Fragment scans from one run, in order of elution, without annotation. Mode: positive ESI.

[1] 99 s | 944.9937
82.9418[47],150.0528[38],176.0636[35],370.9836[26],475.2005[31],509.9032[48],597.9030[29],643.8221[27],648.7495[32],701.5759[30],701.6917[44],762.0842[39],794.4644[27],944.9983[100]

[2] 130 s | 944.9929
140.8994[65],168.0588[71],251.0518[91],318.9884[55],324.2576[100],498.7821[82],531.7090[65],645.5123[62],777.5932[62],806.5954[71],828.7357[55],832.1786[58],936.6731[62],943.4263[73]

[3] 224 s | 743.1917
56.9864[16],126.0607[14],155.0813[17],160.0442[12],168.0461[12],171.9807[13],199.0691[12],229.1145[14],239.1180[13],244.1331[22],253.0150[13],297.1638[17],394.0827[100],395.0809[40]

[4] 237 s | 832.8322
229.1548[100],331.0624[17],372.1907[16],498.7783[17],541.2222[22],552.7662[14],583.3059[15],597.1013[14],603.7503[15],663.3575[14],688.0464[16],790.4017[14],795.1649[14],828.0043[18]

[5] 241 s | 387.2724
80.9515[5],108.9960[5],114.0402[5],164.9193[6],177.0171[5],178.1187[38],180.0771[5],196.1279[7],197.1279[5],205.1310[100],205.1743[6],206.1348[19],207.1399[5],298.9414[5]

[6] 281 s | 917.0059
59.9548[97],112.1124[88],126.0572[100],138.0539[77],216.1070[77],228.1705[77],235.1384[81],283.1425[77],292.1101[88],380.1753[77],399.1826[87],508.7319[89],726.0482[91],763.8792[81]

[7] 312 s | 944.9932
134.0223[68],203.0718[68],250.1804[50],274.0977[72],277.1173[52],283.1461[47],287.1272[47],306.9270[49],366.1369[57],430.2151[49],440.1303[57],586.0197[59],720.8357[50],945.0054[100]

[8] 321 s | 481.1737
133.0643[16],152.0121[15],157.1004[14],175.0206[14],181.0249[52],189.0334[100],245.0952[25],246.0986[18],251.1969[15],271.8871[17],283.1259[17],301.0798[16],337.1011[15],425.1136[27]

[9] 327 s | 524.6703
106.0661[19],107.0683[12],114.0374[22],160.0440[100],161.0486[16],162.0396[11],165.0470[11],191.0814[17],208.1081[11],296.1400[12],319.2301[11],333.0889[50],334.0947[16],368.1402[17]

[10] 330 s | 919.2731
135.0056[25],175.0284[25],318.1393[26],337.1338[27],373.9490[28],394.2650[28],449.1284[24],449.1523[30],471.1301[100],472.1178[34],493.1069[23],725.8447[25],778.7747[26],876.1327[24]

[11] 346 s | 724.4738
60.9796[7],183.0959[5],292.8477[5],310.2711[15],359.0201[5],376.0275[5],408.2773[7],427.8304[5],428.2130[6],437.1918[100],438.1950[36],439.1971[11],603.0366[6],612.8591[6]

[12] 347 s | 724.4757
211.0375[8],218.9597[9],254.8107[7],299.9319[7],303.1249[8],310.2738[13],311.2865[6],331.0149[8],433.3291[6],437.1916[100],438.1972[12],439.1942[19],440.2028[7],615.0264[6]

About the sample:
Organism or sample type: Homo sapiens
Mass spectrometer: maXis
Study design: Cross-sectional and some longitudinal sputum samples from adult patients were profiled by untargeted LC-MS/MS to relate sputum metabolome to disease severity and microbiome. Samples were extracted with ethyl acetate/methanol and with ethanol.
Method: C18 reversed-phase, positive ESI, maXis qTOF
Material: mouth rinse
Study: Cross Sectional CF Sputum Samples
Tags: cystic fibrosis, sputum
Repository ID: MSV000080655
